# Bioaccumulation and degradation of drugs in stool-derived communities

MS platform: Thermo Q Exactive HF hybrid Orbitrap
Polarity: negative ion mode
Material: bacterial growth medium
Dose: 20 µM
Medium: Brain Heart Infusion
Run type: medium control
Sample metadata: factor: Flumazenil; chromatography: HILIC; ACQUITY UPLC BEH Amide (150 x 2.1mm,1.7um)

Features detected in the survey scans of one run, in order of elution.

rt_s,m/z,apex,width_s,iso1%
108,360.178,3.1e5,4,-
108,338.110,2.0e5,3,-
109,250.057,2.8e5,3,-
109,204.051,2.1e5,3,-
109,114.019,1.7e5,4,-
109,404.183,1.4e5,3,35
109,165.078,6.0e5,3,6
109,294.029,2.5e5,3,-
109,282.156,1.7e5,3,-
109,211.083,1.7e5,3,-
110,111.019,3.7e5,8,-
110,350.143,2.2e5,3,-
110,184.074,2.0e5,3,-
110,262.091,1.7e5,5,-
110,133.079,1.4e5,4,-
110,143.046,1.1e6,3,5
110,116.034,5.9e5,3,-
110,245.078,5.6e5,3,13
110,241.083,5.3e5,4,11
110,342.106,3.4e5,3,-
110,309.101,2.7e5,3,-
110,212.104,1.9e5,3,-
110,169.061,1.8e5,3,-
110,330.078,1.3e5,3,-
110,146.938,1.2e6,28,-
110,425.241,1.1e6,9,23
110,75.008,7.9e5,2,-
110,319.078,1.4e5,3,-
111,87.008,6.3e5,2,-
111,263.104,2.2e5,4,-
111,186.113,8.1e5,6,11
111,184.061,7.0e5,3,-
111,313.114,4.3e5,3,-
111,298.055,1.7e5,3,-
111,197.056,1.5e5,6,-
112,745.358,7.9e5,5,45
112,601.254,5.3e5,9,-
112,99.044,4.8e5,4,-
112,215.049,3.3e5,4,-
112,245.114,2.8e5,5,-
112,191.997,1.5e5,4,-
112,508.278,1.4e5,3,-
112,261.088,2.6e5,4,-
112,209.104,2.1e5,4,-
112,154.062,2.0e5,3,-
112,323.098,1.9e5,3,-
112,216.088,1.8e5,6,-
112,485.262,1.5e5,5,-
112,341.108,1.4e5,4,-
112,132.867,1.4e5,3,-
113,101.024,8.6e5,12,-
113,200.056,3.1e5,5,-
114,600.251,1.5e6,8,-
114,191.001,1.0e6,4,6
114,164.057,7.5e5,3,-
114,229.119,4.8e5,9,-
114,376.224,1.6e5,5,-
114,356.256,1.3e6,3,22
114,124.062,8.9e5,3,-
114,426.150,6.2e5,4,-
114,389.097,5.4e5,3,21
114,348.133,3.9e5,4,16
114,551.215,3.7e5,2,41
114,375.152,3.3e5,4,-
114,437.157,2.3e5,2,-
114,352.152,1.6e5,6,-
114,326.091,1.5e5,3,-
114,336.120,1.2e6,3,15
114,68.995,1.1e6,2,-
114,588.269,5.3e5,3,33
114,209.049,4.2e5,3,-
114,519.210,2.6e5,3,-
114,265.065,2.2e5,7,-
114,338.100,2.2e5,3,-
114,390.160,1.7e5,5,-
114,159.040,1.3e5,7,-
115,227.164,7.5e5,2,-
115,518.226,4.6e5,3,32
115,566.226,1.4e5,2,-
115,540.268,1.5e6,3,26
115,427.137,9.8e5,3,19
115,296.956,4.3e5,2,-
115,271.145,4.3e5,3,-
115,285.084,2.5e5,3,-
115,313.079,2.1e5,3,-
115,590.226,1.6e5,3,-
115,479.062,1.5e5,2,-
115,72.992,1.3e5,14,-
116,265.019,1.2e6,3,-
116,389.157,9.0e5,5,-
116,152.023,7.5e5,2,-
116,353.067,4.8e5,2,-
116,303.060,4.8e5,2,-
116,441.199,3.8e5,4,23
116,466.149,3.2e5,3,-
116,108.019,3.1e5,2,-
116,514.198,2.5e5,3,-
116,584.367,2.3e5,3,31
116,167.001,2.3e5,17,-
116,194.012,2.2e5,5,-
116,566.284,2.2e5,5,-
116,214.022,2.1e5,3,-
116,370.198,1.9e5,4,-
116,351.093,1.5e5,5,-
116,328.115,1.4e5,6,-
116,232.118,1.3e5,5,-
116,157.036,6.4e5,2,-
116,429.145,6.3e5,2,22
116,132.056,4.7e5,3,-
116,228.069,2.6e5,3,-
116,552.199,2.4e5,2,-
116,505.268,2.2e5,3,-
116,135.970,1.8e5,16,-
116,226.144,1.7e5,3,-
116,248.080,1.3e5,6,-
116,152.986,1.3e6,4,-
116,263.081,1.2e6,5,14
116,361.162,8.7e5,5,18
116,228.101,7.0e5,4,-
116,472.194,6.1e5,4,28
116,61.987,5.9e5,8,-
116,425.204,4.8e5,3,22
116,404.183,3.0e5,3,-
116,385.148,2.8e5,2,-
116,113.803,2.4e5,3,-
116,113.806,2.2e5,3,-
116,303.120,2.0e5,5,-
116,267.010,1.8e5,5,-
116,180.033,1.8e5,3,-
117,200.092,5.8e5,8,-
117,373.034,4.6e5,6,-
117,327.029,2.7e5,6,-
117,416.204,2.2e5,3,-
117,477.197,1.9e5,4,-
117,521.226,1.8e5,3,-
117,402.152,1.5e5,4,-
117,555.140,1.4e5,3,-
117,293.114,5.3e5,3,-
117,629.238,4.0e5,2,-
117,325.081,3.0e5,6,-
117,295.091,2.4e5,5,-
117,390.240,2.3e5,3,-
117,572.273,1.7e5,3,-
117,428.108,1.6e5,3,-
117,412.092,1.3e5,2,-
118,68.995,1.4e6,17,-
118,154.980,4.3e5,5,-
118,429.199,3.8e5,3,20
118,494.179,2.1e5,2,-
118,426.236,1.4e5,3,-
118,103.003,1.3e5,8,-
118,172.097,4.4e5,4,-
118,252.948,3.7e5,4,-
118,323.092,2.6e5,4,-
118,173.072,2.3e5,2,-
118,315.081,2.2e5,5,-
118,386.157,2.0e5,6,-
118,257.089,1.4e5,2,-
118,237.161,1.4e5,2,-
118,473.278,1.3e5,3,-
119,201.088,1.2e6,5,12
119,188.092,8.6e5,6,9
119,570.351,5.0e5,3,35
119,290.071,3.7e5,3,-
119,311.140,3.2e5,3,-
119,602.321,2.5e5,3,35
119,181.098,1.4e5,2,-
119,255.072,1.3e6,3,11
119,313.114,6.0e5,5,-
119,174.040,4.1e5,12,-
119,182.068,1.6e5,3,-
119,381.152,1.6e5,3,-
119,477.247,6.4e5,3,25
119,456.233,4.2e5,3,22
119,325.152,3.1e5,3,-
119,283.120,3.1e5,3,-
119,439.293,2.7e5,4,-
119,522.303,2.6e5,2,-
119,131.034,2.6e5,12,-
119,271.130,1.5e5,7,-
119,204.070,1.5e5,4,-
119,349.060,1.4e5,2,-
120,225.061,1.0e6,6,8
120,285.113,3.3e5,3,-
120,219.077,3.0e5,4,-
120,185.056,2.2e5,6,-
120,378.217,2.2e5,4,-
120,198.077,2.2e5,3,-
120,363.129,2.1e5,2,-
120,250.133,1.9e5,3,-
120,169.098,1.9e5,3,-
120,123.056,1.8e5,6,-
120,405.236,1.8e5,3,-
120,296.100,1.8e5,3,-
120,98.035,1.8e5,2,-
120,62.284,1.8e5,3,-
120,62.283,1.8e5,3,-
120,722.375,1.8e5,3,-
120,187.018,1.7e5,3,-
120,312.132,1.3e5,2,-
120,94.980,1.3e6,4,-
120,231.044,8.5e5,12,-
120,184.072,7.4e5,4,-
120,368.194,3.8e5,3,20
120,175.024,3.8e5,11,-
120,414.200,3.2e5,3,-
120,275.045,2.4e5,3,-
120,275.071,2.4e5,4,-
120,271.145,1.9e5,3,-
120,404.171,1.9e5,2,-
120,278.981,1.7e5,6,-
120,275.059,1.7e5,5,-
120,393.098,1.7e5,5,-
121,241.083,9.2e5,4,15
121,202.072,5.2e5,15,-
121,298.130,4.8e5,3,-
121,242.052,4.7e5,7,-
121,213.034,3.4e5,5,-
121,530.239,2.5e5,2,-
121,493.315,2.4e5,4,48
121,143.034,2.4e5,7,-
121,388.209,2.3e5,4,-
121,468.247,1.8e5,5,-
121,431.193,1.8e5,3,-
121,590.251,1.6e5,2,-
121,625.303,4.9e5,3,33
121,411.108,2.0e5,3,-
122,158.045,1.1e6,5,8
122,306.157,7.4e5,2,15
122,338.110,5.9e5,4,13
122,367.105,4.6e5,4,18
122,71.013,3.0e5,8,-
122,114.055,2.7e5,5,-
122,157.014,2.7e5,6,-
122,198.088,2.6e5,3,-
122,352.163,2.1e5,2,-
122,340.224,1.5e6,9,17
122,214.083,1.4e6,3,-
122,60.793,4.7e5,3,-
122,471.283,4.7e5,4,33
122,60.792,4.1e5,3,-
122,372.157,4.1e5,3,23
122,343.096,4.1e5,3,-
122,279.148,3.8e5,3,-
122,244.169,3.2e5,3,-
122,112.963,2.8e5,13,-
122,199.181,2.8e5,2,-
122,458.263,2.8e5,2,-
122,402.225,2.2e5,3,-
122,248.023,2.1e5,5,-
122,195.114,2.0e5,3,-
122,306.167,1.8e5,3,-
122,406.235,1.8e5,6,-
122,78.780,1.6e5,6,-
122,311.159,1.6e5,3,-
122,78.781,1.4e5,6,-
122,582.315,3.8e5,2,23
122,299.034,3.0e5,3,-
122,397.209,2.9e5,12,-
122,690.384,2.7e5,2,46
122,450.236,1.6e5,4,-
122,281.145,1.4e5,3,-
123,399.262,2.6e5,3,-
123,354.141,2.3e5,4,-
123,289.104,1.4e5,6,-
123,283.120,1.5e6,2,18
123,887.469,8.0e5,4,52
123,376.224,7.8e5,3,28
123,247.039,4.7e5,3,-
123,346.141,4.6e5,2,22
123,329.126,4.0e5,2,-
123,443.204,1.5e5,2,-
123,489.272,1.5e5,5,-
124,235.120,4.8e5,2,-
124,390.167,2.5e5,3,25
124,192.077,6.8e5,3,-
124,266.115,5.2e5,3,-
124,216.930,3.6e5,5,-
124,246.848,2.5e5,2,-
124,212.093,2.3e5,4,-
124,383.194,2.0e5,12,-
124,496.314,1.8e5,3,-
125,230.103,1.2e6,4,11
125,226.862,1.1e6,2,-
125,144.909,6.5e5,2,-
125,268.032,2.1e5,6,-
125,344.097,2.1e5,3,-
125,225.865,2.0e5,2,27
125,324.791,1.6e5,2,-
125,387.061,1.4e5,2,-
125,267.092,8.9e5,3,13
125,634.326,7.9e5,3,34
125,306.157,4.1e5,2,-
125,523.124,3.0e5,3,-
125,80.964,2.8e5,3,-
125,352.163,2.1e5,2,-
125,439.140,2.0e5,3,-
125,467.080,7.8e5,3,21
125,165.076,6.6e5,3,7
125,412.209,4.5e5,3,-
125,143.045,3.9e5,3,-
125,421.137,3.2e5,2,23
125,211.082,2.9e5,3,-
125,575.203,2.7e5,3,32
125,358.083,1.8e5,3,-
125,125.024,1.6e5,4,-
126,373.069,1.4e6,3,13
126,173.056,1.2e6,3,7
126,231.932,9.9e5,22,-
126,322.072,5.6e5,3,-
126,442.218,4.9e5,3,17
126,295.053,3.6e5,3,-
126,391.149,3.4e5,2,-
126,537.240,3.0e5,2,-
126,487.187,2.5e5,3,-
126,364.201,2.2e5,4,-
126,332.115,2.0e5,3,-
126,391.221,1.7e5,3,-
126,588.308,1.6e5,2,-
126,434.158,1.6e5,5,-
126,279.070,1.3e5,3,-
126,297.049,1.3e5,4,-
126,316.167,1.1e6,2,22
126,519.159,1.1e6,3,21
126,509.237,4.8e5,2,21
126,763.372,2.3e5,2,-
126,215.086,2.1e5,4,-
126,187.941,2.1e5,22,-
126,539.268,1.9e5,3,-
126,685.361,1.8e5,2,-
126,413.277,1.7e5,6,-
126,191.002,1.6e5,3,-
127,493.188,4.4e5,2,-
127,145.991,2.4e5,3,-
127,404.113,2.3e5,3,-
127,375.121,2.1e5,3,-
127,527.157,2.0e5,3,-
127,225.052,2.0e5,6,-
127,353.172,1.3e5,4,-
127,405.224,1.2e6,3,22
127,441.236,9.0e5,3,22
127,61.987,6.1e5,4,-
127,240.099,3.3e5,3,-
127,94.980,2.0e5,3,-
127,454.232,1.8e5,2,-
127,477.213,1.5e5,3,-
127,501.186,1.4e5,2,-
128,245.114,9.5e5,5,11
128,261.055,7.4e5,3,11
128,358.181,3.5e5,6,-
128,211.028,3.5e5,18,-
128,671.306,3.4e5,3,42
128,392.220,2.3e5,4,-
128,281.126,2.2e5,2,-
128,264.076,1.8e5,3,-
128,385.246,1.6e5,3,-
128,303.050,1.6e5,2,-
128,443.178,1.5e5,3,-
128,625.336,1.5e6,3,36
128,100.003,2.5e5,5,-
128,412.134,2.4e5,3,-
128,348.193,2.3e5,3,26
128,429.218,2.0e5,6,26
128,361.137,1.5e5,3,-
128,440.201,1.4e5,5,-
128,326.209,1.5e6,6,22
128,314.184,1.1e6,3,13
128,139.984,1.0e6,3,-
128,342.167,9.8e5,3,-
128,322.131,3.2e5,2,28
128,203.067,2.8e5,5,-
128,102.948,2.6e5,15,-
128,302.162,1.6e5,2,-
128,368.136,1.5e5,2,-
129,295.112,7.1e5,3,17
129,219.008,5.4e5,3,-
129,526.234,2.8e5,3,-
129,362.209,1.5e5,2,-
129,195.113,1.7e5,2,-
130,344.146,8.8e5,2,14
130,296.100,7.0e5,2,-
130,234.101,6.3e5,2,-
130,378.143,6.2e5,3,21
130,302.151,6.1e5,2,-
130,233.039,5.2e5,3,-
130,333.029,4.7e5,2,-
130,264.088,3.4e5,3,-
130,153.066,3.4e5,2,-
130,309.121,3.4e5,2,-
130,214.072,2.9e5,8,-
130,331.081,2.3e5,2,-
130,536.262,2.3e5,2,-
130,367.162,1.9e5,3,-
130,379.035,1.5e5,2,-
130,222.044,1.4e5,2,-
130,317.136,1.4e5,3,-
130,560.321,1.3e5,2,-
130,437.277,1.1e6,5,29
130,61.987,5.5e5,3,-
130,233.173,4.6e5,2,-
